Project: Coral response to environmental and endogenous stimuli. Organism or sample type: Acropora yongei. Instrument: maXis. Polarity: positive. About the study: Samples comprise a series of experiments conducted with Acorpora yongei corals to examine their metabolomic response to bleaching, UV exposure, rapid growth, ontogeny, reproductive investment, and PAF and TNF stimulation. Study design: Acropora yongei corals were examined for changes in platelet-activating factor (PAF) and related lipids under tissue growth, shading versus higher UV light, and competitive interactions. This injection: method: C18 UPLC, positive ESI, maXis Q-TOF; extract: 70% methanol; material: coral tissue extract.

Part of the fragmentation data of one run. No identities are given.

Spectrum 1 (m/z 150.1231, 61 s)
134.097 (100), 135.106 (75), 136.110 (32), 150.127 (29), 93.068 (20), 120.084 (20), 134.944 (18), 107.075 (17), 106.062 (16), 139.087 (12), 118.066 (12), 91.065 (12), 105.070 (11)

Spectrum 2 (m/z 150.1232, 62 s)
135.103 (100), 134.097 (86), 150.127 (46), 91.052 (31), 122.095 (16), 134.950 (16), 120.079 (16), 136.106 (16), 108.070 (15), 135.125 (15), 119.968 (12), 117.067 (9), 134.133 (6), 107.089 (6)

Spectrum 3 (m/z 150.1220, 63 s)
135.105 (100), 134.097 (53), 136.105 (30), 120.081 (26), 94.076 (18), 93.072 (17), 108.080 (17), 91.059 (17), 104.051 (16), 104.008 (15), 133.086 (14), 107.089 (12), 130.061 (12), 148.107 (12), 90.976 (10), 122.017 (9)

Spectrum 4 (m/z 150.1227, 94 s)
135.104 (100), 134.097 (53), 120.081 (18), 117.080 (16), 107.073 (13), 150.125 (12), 107.087 (11), 146.966 (11), 136.104 (10), 103.050 (9), 134.947 (9), 108.078 (9), 134.116 (8), 105.070 (8), 116.929 (7), 108.899 (7), 93.066 (5), 121.832 (5), 135.934 (4), 137.937 (4)

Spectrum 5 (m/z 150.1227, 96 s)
135.104 (100), 134.098 (34), 136.107 (18), 150.125 (17), 121.082 (13), 107.073 (11), 133.086 (11), 106.065 (9), 118.982 (9), 122.093 (9), 119.069 (9), 108.078 (8), 120.082 (8), 137.122 (7), 127.152 (6), 135.151 (3)

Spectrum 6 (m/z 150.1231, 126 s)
135.104 (100), 150.126 (34), 134.096 (30), 120.081 (26), 136.104 (23), 136.127 (12), 138.091 (11), 116.059 (10), 137.113 (10), 104.010 (10), 116.933 (9), 122.094 (9), 137.020 (8), 148.111 (8), 119.076 (7), 103.052 (7), 93.055 (6), 95.072 (6), 136.954 (4)

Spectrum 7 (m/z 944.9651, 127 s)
880.495 (100), 929.123 (80), 739.793 (52), 848.768 (39)

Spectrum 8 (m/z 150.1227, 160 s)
135.104 (100), 134.097 (42), 120.079 (33), 150.124 (15), 121.087 (15), 136.105 (10), 105.070 (9), 134.940 (8), 122.094 (5), 121.940 (3)

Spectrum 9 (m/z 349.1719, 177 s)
278.941 (100), 250.912 (99), 216.025 (84), 194.911 (78), 252.943 (73), 298.859 (73), 254.941 (72), 197.076 (67), 156.910 (64), 187.062 (59), 310.937 (56), 342.733 (56), 210.018 (54), 226.923 (54), 234.894 (48), 250.875 (48), 268.857 (48), 291.905 (47), 341.283 (46), 220.911 (41), 347.402 (31), 199.888 (26), 316.850 (26), 345.990 (25), 347.317 (21)

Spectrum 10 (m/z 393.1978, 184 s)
149.019 (100), 244.918 (66), 167.985 (64), 179.107 (64), 240.910 (62), 351.867 (62), 101.950 (59), 334.857 (59), 357.869 (57), 212.918 (56), 269.980 (56), 271.018 (54), 152.941 (51), 373.914 (51), 157.014 (50), 131.933 (48), 321.069 (39), 298.845 (36), 321.044 (34), 243.854 (27)

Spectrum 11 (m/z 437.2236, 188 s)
262.947 (100), 298.910 (99), 226.123 (90), 288.197 (85), 331.153 (81), 409.935 (72), 171.916 (70), 347.881 (70), 308.923 (67), 409.222 (66), 320.969 (64), 163.150 (63), 159.051 (61), 191.065 (60), 149.917 (57), 275.885 (57), 336.973 (57), 135.001 (55), 256.157 (52), 389.957 (48), 244.884 (45), 367.969 (45), 249.112 (40), 339.245 (34)

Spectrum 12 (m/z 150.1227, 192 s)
135.104 (100), 134.095 (65), 136.107 (26), 120.078 (16), 91.057 (7), 121.083 (6), 119.060 (6), 137.117 (6), 137.031 (5), 108.084 (5), 104.044 (5), 116.987 (5), 107.075 (5), 118.066 (4), 118.932 (4), 134.120 (4), 103.945 (4), 122.098 (3), 134.174 (2)

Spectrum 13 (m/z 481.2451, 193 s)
298.858 (100), 215.928 (92), 308.919 (83), 301.921 (82), 280.065 (75), 273.243 (72), 278.891 (68), 359.252 (63), 412.028 (63), 170.052 (59), 217.090 (58), 246.990 (58), 187.983 (52), 366.996 (52), 479.193 (52), 396.150 (46), 341.076 (41), 479.301 (38), 397.824 (37)

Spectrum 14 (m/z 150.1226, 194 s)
135.103 (100), 134.096 (64), 120.081 (11), 135.174 (6), 122.970 (6), 136.109 (6), 122.100 (6), 118.059 (6), 105.062 (5), 109.088 (5), 134.941 (5), 63.086 (5), 106.066 (5), 103.056 (5), 107.074 (5), 118.081 (5), 135.829 (4), 119.072 (4), 143.186 (4), 134.924 (3), 137.962 (3), 136.017 (3), 134.986 (2)

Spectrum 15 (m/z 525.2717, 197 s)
373.410 (100), 421.818 (94), 294.936 (84), 250.935 (73), 413.258 (72), 423.864 (70), 415.352 (68), 291.120 (67), 178.116 (66), 235.123 (66), 476.987 (65), 523.166 (61), 288.042 (57), 451.984 (56), 174.964 (54), 312.262 (51), 390.873 (49), 382.043 (48), 523.270 (41), 488.813 (40), 433.945 (35), 521.792 (27), 521.883 (26)

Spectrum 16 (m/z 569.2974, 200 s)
473.339 (100), 432.064 (78), 377.877 (77), 362.966 (67), 390.983 (67), 481.003 (66), 274.927 (63), 471.919 (61), 509.176 (61), 263.855 (52), 485.974 (52), 207.026 (51), 539.824 (51), 316.014 (46), 412.857 (44), 536.730 (41), 363.197 (38), 358.887 (32), 564.292 (23), 444.853 (21)

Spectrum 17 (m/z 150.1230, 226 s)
135.103 (100), 134.096 (70), 136.106 (20), 120.081 (17), 106.064 (17), 115.051 (8), 132.087 (7), 141.025 (7), 122.094 (7), 116.061 (5), 137.862 (5), 133.090 (5), 104.053 (5), 109.092 (5), 110.975 (5), 121.086 (5), 123.012 (5), 91.054 (5), 134.873 (3), 148.187 (3)

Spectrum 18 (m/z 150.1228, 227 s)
135.104 (100), 134.096 (37), 120.081 (23), 136.109 (14), 107.075 (9), 117.067 (6), 89.039 (5), 97.965 (5), 94.066 (5), 107.052 (5), 93.068 (4), 124.074 (4), 91.056 (4), 108.903 (4), 116.936 (3), 136.129 (3), 122.122 (3), 105.066 (3), 134.156 (2), 136.159 (2), 129.893 (2)

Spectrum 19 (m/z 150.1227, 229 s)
135.104 (100), 134.097 (35), 120.080 (22), 136.107 (14), 150.126 (12), 106.068 (9), 94.067 (4), 118.068 (4), 133.095 (4), 136.080 (4), 108.903 (4), 122.096 (4), 95.074 (3), 105.056 (3), 133.925 (3), 119.069 (3), 136.950 (3), 121.091 (3), 108.078 (3)

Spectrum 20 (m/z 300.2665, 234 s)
140.144 (100), 264.235 (29), 209.150 (25), 263.732 (25), 246.987 (17), 276.904 (15), 288.921 (15), 244.230 (15), 261.182 (14), 179.113 (13), 232.928 (13), 147.082 (13), 213.087 (13), 235.172 (12), 177.047 (12), 243.044 (12), 271.097 (12), 95.968 (11), 184.956 (11), 210.155 (10), 141.142 (10), 200.882 (10), 274.116 (9), 173.029 (9), 241.931 (9), 227.184 (8), 187.964 (8)

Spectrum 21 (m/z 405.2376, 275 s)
214.119 (100), 215.122 (14), 232.140 (11), 232.922 (7), 256.884 (7), 349.196 (6), 312.920 (6), 349.156 (5), 216.126 (5), 305.254 (5), 273.962 (5), 225.089 (5), 255.148 (4), 364.105 (4), 185.010 (4), 276.097 (4), 101.950 (4), 192.068 (4), 319.221 (4), 233.017 (4), 263.135 (3), 298.821 (3), 403.194 (3), 232.798 (3), 184.902 (3), 370.272 (3), 345.177 (3), 233.132 (3), 357.193 (3), 213.910 (2), 282.955 (2), 252.947 (2)

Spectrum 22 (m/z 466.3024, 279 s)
412.287 (100), 337.253 (57), 319.243 (43), 227.143 (35), 413.288 (33), 199.145 (32), 158.079 (29), 209.134 (28), 228.145 (27), 200.149 (24), 157.101 (20), 149.128 (20), 320.250 (20), 227.178 (19), 198.111 (18), 241.198 (18), 107.089 (17), 213.164 (16), 281.187 (16), 263.172 (15), 210.128 (14), 175.148 (14), 194.122 (14), 291.207 (14), 187.111 (13), 338.257 (13), 114.051 (13), 188.155 (13), 159.081 (12), 251.177 (12), 185.134 (12), 205.155 (12), 107.968 (12), 171.117 (12), 239.182 (12), 242.188 (12)

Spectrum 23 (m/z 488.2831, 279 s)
413.265 (100), 470.283 (87), 471.282 (29), 396.025 (28), 396.758 (28), 328.252 (26), 226.162 (26), 279.946 (25), 149.097 (24), 158.074 (24), 414.263 (24), 353.104 (24), 179.039 (23), 444.317 (21), 402.802 (20), 405.747 (20), 413.323 (20), 449.018 (20), 470.324 (20), 337.247 (19), 486.238 (19), 319.239 (19), 412.289 (18), 378.845 (18), 470.382 (18), 430.300 (17), 472.050 (17), 482.436 (17), 343.194 (17), 415.267 (17), 415.900 (16), 431.279 (16), 319.079 (15), 405.218 (15), 268.211 (15)

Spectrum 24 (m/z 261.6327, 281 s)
253.139 (100), 244.129 (96), 107.082 (64), 254.201 (63), 213.130 (59), 240.145 (55), 185.080 (53), 206.097 (52), 205.104 (49), 233.129 (49), 209.045 (47), 222.131 (47), 225.110 (47), 225.161 (47), 208.102 (46), 124.003 (45), 186.072 (45), 235.117 (45), 133.096 (44), 183.077 (44), 202.125 (43)

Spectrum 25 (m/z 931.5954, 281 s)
466.316 (100), 430.294 (87), 448.306 (87), 412.285 (47), 467.320 (34), 431.299 (27), 449.309 (24), 413.293 (17), 450.316 (9), 468.323 (8), 337.252 (8), 338.256 (5), 465.436 (4), 319.250 (4), 158.963 (4), 890.095 (4), 432.303 (4), 482.480 (4), 338.267 (4), 433.286 (4), 203.139 (4), 227.139 (4), 414.283 (4), 451.305 (4), 883.167 (4), 773.679 (4), 469.325 (3), 447.519 (3), 302.164 (3), 838.451 (3), 472.522 (3), 559.193 (3), 510.279 (3), 463.193 (3), 240.176 (3), 450.919 (3)

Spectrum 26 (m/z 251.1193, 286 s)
121.029 (100), 149.058 (28), 122.032 (15), 97.994 (13), 196.972 (13), 191.065 (12), 146.918 (12), 150.064 (12), 177.089 (11), 176.946 (11), 149.088 (10), 186.045 (10), 148.122 (10), 161.048 (10), 203.023 (10), 121.115 (9), 130.930 (8), 209.154 (7), 177.068 (7), 206.123 (4)

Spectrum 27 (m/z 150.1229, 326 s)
135.104 (100), 134.096 (50), 136.107 (20), 150.126 (15), 120.079 (12), 107.074 (7), 119.073 (5), 108.078 (3), 106.065 (3), 122.103 (3), 91.054 (3), 133.088 (2), 133.881 (2), 94.064 (2), 118.063 (2), 122.085 (2), 132.087 (2)

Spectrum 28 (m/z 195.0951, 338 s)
121.028 (100), 95.049 (41), 96.052 (17), 111.042 (17), 103.056 (15), 107.050 (15), 149.056 (15), 161.038 (14), 122.045 (14), 93.039 (13), 139.045 (12), 152.954 (12), 158.966 (12), 122.030 (11), 99.042 (11), 176.973 (7), 122.847 (5)

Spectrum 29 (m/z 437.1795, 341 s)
261.189 (100), 170.957 (96), 207.127 (93), 158.061 (91), 322.901 (90), 400.891 (90), 303.134 (87), 211.101 (75), 304.865 (67), 323.105 (67), 405.860 (67), 218.937 (64), 249.147 (58), 376.250 (58), 399.216 (57), 305.174 (52), 327.942 (52), 435.315 (52), 205.900 (48), 361.058 (48), 245.186 (46), 163.054 (35), 290.069 (35), 410.850 (32)

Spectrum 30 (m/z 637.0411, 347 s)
116.053 (100), 391.196 (18), 370.979 (16), 404.970 (15), 372.975 (15), 465.286 (14), 226.950 (13), 157.139 (12), 417.200 (12), 291.066 (12), 381.149 (12), 418.420 (12), 477.879 (12), 119.050 (11), 372.192 (11), 511.069 (11), 579.311 (11), 117.060 (10), 371.989 (10), 553.270 (10), 395.356 (10), 373.988 (10), 404.926 (10), 409.859 (10), 440.044 (10), 415.803 (9), 121.052 (9), 446.829 (9), 107.962 (8), 158.993 (8), 617.093 (8), 512.123 (8), 406.963 (8), 313.864 (8), 402.958 (7), 289.855 (6)
